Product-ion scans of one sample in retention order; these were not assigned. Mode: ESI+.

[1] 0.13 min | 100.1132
MAJOR (over 40%): 55.057, 83.087, 100.113. MINOR (up to 10%): 53.042.

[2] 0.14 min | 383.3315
MAJOR (over 40%): 383.331. MINOR (up to 10%): 88.081, 112.920, 130.933, 154.935, 163.153, 172.946, 172.982, 198.958, 218.949, 260.958, 278.951, 278.977, 322.985, 323.044, 339.020, 355.299, 357.010.

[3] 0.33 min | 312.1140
MAJOR (over 40%): 118.081, 295.176. MODERATE (10 to 40%): 88.068, 177.034, 179.032, 183.085, 221.103, 239.113, 267.133, 277.129, 277.201, 295.132, 295.197, 295.214, 312.112. MINOR (up to 10%): 85.025, 118.104, 139.099.

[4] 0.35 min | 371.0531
MAJOR (over 40%): 268.263. MODERATE (10 to 40%): 111.049, 129.055, 183.037, 263.276, 353.281, 354.203. MINOR (up to 10%): 83.052, 100.117, 116.971, 130.068, 145.098, 154.138, 165.995, 329.006, 371.058.

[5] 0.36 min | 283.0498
MAJOR (over 40%): 114.955, 177.035. MODERATE (10 to 40%): 71.034, 88.061, 227.081, 265.025. MINOR (up to 10%): 71.045, 96.950, 105.086, 171.021.

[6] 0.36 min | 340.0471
MAJOR (over 40%): 179.040. MODERATE (10 to 40%): 71.038, 88.064, 177.043, 181.036. MINOR (up to 10%): 73.036, 90.062, 232.041, 234.043, 287.045.

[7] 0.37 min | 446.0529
MAJOR (over 40%): 177.042, 179.039, 285.046, 287.045, 340.048. MODERATE (10 to 40%): 181.036, 232.042, 234.042, 283.066, 338.047, 338.065, 340.068. MINOR (up to 10%): 71.037, 88.064, 230.041, 230.057, 310.936, 393.048.

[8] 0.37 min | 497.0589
MAJOR (over 40%): 338.051. MODERATE (10 to 40%): 112.896, 114.894, 172.848, 177.039, 177.045, 179.040, 225.854, 227.848, 237.005, 246.774, 336.050. MINOR (up to 10%): 96.923, 248.784, 285.047.

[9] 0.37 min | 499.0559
MAJOR (over 40%): 112.894, 244.795, 252.857, 276.904, 285.049, 286.768, 416.867. MODERATE (10 to 40%): 136.940, 174.844, 177.039, 179.071, 260.924, 268.830, 306.739, 338.050, 392.778, 416.889.

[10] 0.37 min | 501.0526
MAJOR (over 40%): 112.894, 114.893, 270.828, 288.766, 360.960. MODERATE (10 to 40%): 254.853, 262.751, 262.926, 268.833, 276.895, 278.897, 286.771, 320.715, 336.912, 339.790, 341.777, 344.764, 394.785.

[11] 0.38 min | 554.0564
MAJOR (over 40%): 112.894, 136.939, 193.983, 262.747, 270.827, 292.875, 292.891, 294.866. MODERATE (10 to 40%): 114.899, 116.890, 208.011, 244.784, 268.836, 279.904, 318.726, 357.882, 450.811, 455.787.

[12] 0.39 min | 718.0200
MAJOR (over 40%): 136.938, 234.919, 236.918, 292.876, 308.851, 316.921, 332.893, 358.737, 538.725. MODERATE (10 to 40%): 112.893, 138.943, 218.939, 294.875, 310.847, 414.901, 530.852, 619.792, 619.868.

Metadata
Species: Homo sapiens
Material: cultured liver cells
Strain: Huh-7
Method: positive mode QTOF
Study: Metabolomics Workbench ST000665 - GNPS - Nonalcoholic fatty liver disease (NAFLD) Studies
Tags: Metabolomics Workbench, ST000665, MS analysis
